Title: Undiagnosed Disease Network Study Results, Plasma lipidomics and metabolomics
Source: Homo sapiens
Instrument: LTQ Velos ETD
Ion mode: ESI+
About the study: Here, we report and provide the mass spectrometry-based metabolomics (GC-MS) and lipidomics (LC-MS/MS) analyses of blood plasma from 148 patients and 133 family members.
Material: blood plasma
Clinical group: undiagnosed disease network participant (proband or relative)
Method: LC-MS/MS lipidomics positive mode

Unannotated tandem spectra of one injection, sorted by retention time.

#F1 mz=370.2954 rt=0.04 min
339.2115 7
243.1312 5
216.9984 6
199.0233 33
161.0979 3
154.0851 48
149.1350 2
123.0000 100
121.1170 3
98.0090 12
95.0449 4
81.0329 8
79.0477 2

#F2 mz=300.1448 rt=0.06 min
283.2491 100
282.1203 60
258.2229 15
243.1212 21
242.1668 45
240.2126 76
238.0758 10
215.0381 35
150.0763 33
147.0145 18
140.0207 11
106.0034 40

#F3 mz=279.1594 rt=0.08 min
266.0257 6
254.0944 5
239.9589 5
220.9703 38
220.8879 12
202.1664 6
196.9266 12
166.1360 6
158.9040 12
149.0229 100
95.0847 7

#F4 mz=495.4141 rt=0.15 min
480.8059 2
478.2909 4
477.0395 6
464.2999 35
457.7954 2
451.1116 5
439.1422 11
437.0197 8
435.0077 7
410.6831 6
376.9024 3
357.0586 4
356.2047 98
343.2230 7
342.2692 79
338.2628 2
337.2708 2
329.3926 3
324.9978 3
309.2661 2
293.0137 3
154.0593 22
140.0678 100
122.9486 3

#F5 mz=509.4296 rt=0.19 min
491.1451 4
479.3032 10
478.4112 37
451.0271 8
448.8405 2
427.9636 2
426.8397 2
424.9713 4
357.2604 5
356.2316 100
154.0490 30
123.0588 6

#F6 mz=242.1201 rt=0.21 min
225.1807 46
224.2661 34
223.1932 18
214.1759 6
205.9763 9
199.2564 21
196.0354 33
182.0825 61
143.1387 9
140.1691 26
129.1385 4
124.0471 53
123.0542 100
95.1319 7
67.0326 12

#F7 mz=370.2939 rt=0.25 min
339.2862 11
273.1974 3
243.2816 3
236.2180 2
217.1548 11
199.0779 35
161.2111 2
154.0260 43
123.0085 100
121.1357 2
98.0483 8
95.1072 4
79.0905 2

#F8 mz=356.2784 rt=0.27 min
347.8497 3
339.1564 9
338.0683 9
328.3051 4
325.2470 13
311.2525 4
298.9921 7
297.1928 4
290.7937 2
283.1657 3
271.0149 3
216.1161 3
200.1994 2
199.1080 3
185.1062 5
168.1988 2
154.1196 35
141.0454 5
123.9703 9
123.1314 100
98.0940 7
95.1022 7

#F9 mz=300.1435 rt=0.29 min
283.1399 100
281.9974 41
257.1982 11
255.9777 22
242.9217 8
226.2457 71
214.8636 8
180.9099 12
175.1776 9
167.8271 9

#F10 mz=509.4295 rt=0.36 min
479.3651 2
478.3128 27
357.1588 5
356.1973 100
154.0311 27
122.9733 3

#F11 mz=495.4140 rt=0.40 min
479.3338 5
478.1810 10
477.2367 11
467.1963 4
465.5012 4
464.4241 32
459.0223 2
440.2192 5
439.1911 6
437.8889 4
437.2874 5
435.2619 4
413.1352 6
410.9276 4
397.4572 5
384.1146 3
361.0957 3
357.3018 14
356.2935 100
343.2950 11
342.3270 89
316.8643 4
312.1805 3
191.1161 3
154.1430 20
140.0595 86
123.1092 6

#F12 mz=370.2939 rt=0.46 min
339.2550 8
243.1609 3
217.1285 11
199.0446 36
161.1219 3
154.1422 39
149.0835 3
123.0325 100
106.0210 2
95.0860 4
81.1094 10
79.0451 3

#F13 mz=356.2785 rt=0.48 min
339.2871 7
338.3925 5
321.0968 2
314.2635 6
312.9222 3
311.3840 5
300.3221 3
299.1392 3
297.0838 2
296.0254 4
271.0977 3
268.9689 3
264.2383 5
223.0639 3
213.0866 4
199.2331 8
185.1527 13
183.0418 3
159.9975 3
154.0481 34
141.0158 3
140.1180 89
123.0239 100
77.0850 3

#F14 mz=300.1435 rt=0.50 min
283.2410 100
282.3342 6
254.2497 5
241.9893 6
239.8760 18
199.1478 7
184.1679 7
144.8843 7
106.1147 3
104.1011 15
95.1269 3

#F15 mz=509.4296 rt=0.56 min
478.4411 30
356.2713 100
154.0739 29
123.0172 4

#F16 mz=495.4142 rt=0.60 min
477.2304 6
468.9907 3
468.1490 4
464.3867 27
459.3359 3
450.8287 3
439.2109 5
437.1206 8
435.9160 5
434.8726 12
427.0843 3
412.9905 4
411.0898 3
409.9512 3
374.9256 2
356.9508 4
356.2449 100
345.8619 3
342.2258 64
339.3057 2
164.9279 3
154.0739 24
141.0748 9
140.0277 89
123.1071 7

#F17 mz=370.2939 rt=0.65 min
339.2351 5
314.2801 3
311.1760 2
257.1298 2
229.1551 3
217.1367 6
215.2230 2
203.2489 3
199.2123 31
179.1614 3
154.0719 47
147.1165 2
123.0889 100
121.0895 3
98.1196 15
94.9925 5
81.0852 17

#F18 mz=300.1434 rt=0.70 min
283.1689 100
282.1972 44
270.2146 11
241.9048 32
218.9606 18
215.8470 11
183.1375 9
139.0261 10
128.9435 10
125.9836 15
108.9825 5
80.9999 13

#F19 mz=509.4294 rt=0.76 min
478.3428 27
356.2470 100
154.0640 26
123.0275 3

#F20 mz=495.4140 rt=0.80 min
478.3871 8
477.0346 11
464.3382 30
451.0473 2
439.2169 7
436.9547 2
436.0057 2
434.9960 4
432.9763 3
413.8869 5
410.8830 11
397.4016 2
383.1535 4
357.1508 3
356.2576 85
343.2783 2
342.1888 66
154.0447 24
140.0712 100
123.1223 10

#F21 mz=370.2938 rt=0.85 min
339.2274 12
310.1747 2
259.1570 2
243.1831 3
217.2092 10
199.1058 30
189.2048 2
162.1845 2
161.0900 3
154.0672 48
149.0437 2
139.0626 2
123.0109 100
121.0223 3
98.0890 9
95.1136 7
81.0571 12
78.9529 2

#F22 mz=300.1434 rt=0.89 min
284.0900 7
283.3238 100
272.1025 7
264.8942 20
258.2143 53
254.3070 27
242.1727 18
229.1664 19
226.0842 25
224.0362 14
208.1899 6
199.8801 49
199.1779 19
176.1275 13
167.9949 9
151.1697 11
118.9362 7
110.1237 16
80.9630 16

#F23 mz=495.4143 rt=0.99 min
478.2614 3
477.0713 3
466.9645 2
464.3932 43
459.3334 3
456.8238 2
453.4210 2
450.9760 4
439.1250 2
437.7548 2
435.1052 4
433.0715 4
414.1413 5
413.0017 3
410.8481 3
374.7135 5
357.3388 4
356.2378 100
342.2284 94
263.2088 2
201.1773 5
155.1966 2
154.1740 28
140.0162 93
138.0554 3
123.1187 8

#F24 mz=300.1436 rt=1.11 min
283.2081 100
268.2560 22
228.1555 9
225.0186 27
219.1853 26
183.1439 8
154.1519 20
137.9149 9
123.0161 25

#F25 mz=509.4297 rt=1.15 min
478.3472 28
356.2251 100
154.0566 32
123.0433 2

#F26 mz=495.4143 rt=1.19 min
478.1246 8
477.1180 11
464.3868 37
451.9361 2
450.7367 6
439.1937 6
437.1288 7
435.1828 6
412.9686 11
410.7665 2
395.2879 3
383.2594 3
378.9357 4
375.1924 2
359.0942 4
357.0959 10
356.1813 100
342.1792 60
235.1380 3
154.0547 18
140.0143 75
123.0780 3

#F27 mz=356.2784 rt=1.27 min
347.8687 2
339.2467 5
338.2744 7
325.2801 9
322.1346 7
315.0010 5
311.1425 3
300.2855 3
296.8938 3
296.1281 6
294.1559 2
264.0012 2
255.1948 3
220.1046 3
217.0255 3
199.1857 2
198.2414 3
184.9975 17
154.0969 31
140.1038 83
125.0634 3
123.0591 100
81.1079 16
77.0475 2

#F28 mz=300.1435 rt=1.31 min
283.2546 100
282.1260 55
272.2054 6
269.2678 12
264.0798 5
259.0487 48
258.1702 12
254.0923 14
245.1083 28
243.9327 6
243.1917 7
242.0041 23
229.8718 38
201.8332 23
197.9906 8
184.9825 43

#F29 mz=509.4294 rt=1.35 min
478.3781 29
357.1733 2
356.2678 100
154.0893 31
123.0038 3

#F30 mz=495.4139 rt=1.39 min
477.4206 8
476.7783 3
465.3237 6
464.3941 44
459.1147 3
452.8002 3
449.3002 2
439.1237 6
436.9023 8
432.8680 3
410.8031 4
380.9754 6
378.8317 5
357.2924 15
356.2274 100
342.2020 75
300.1003 3
242.0786 2
154.1427 23
139.9854 83
123.0189 8
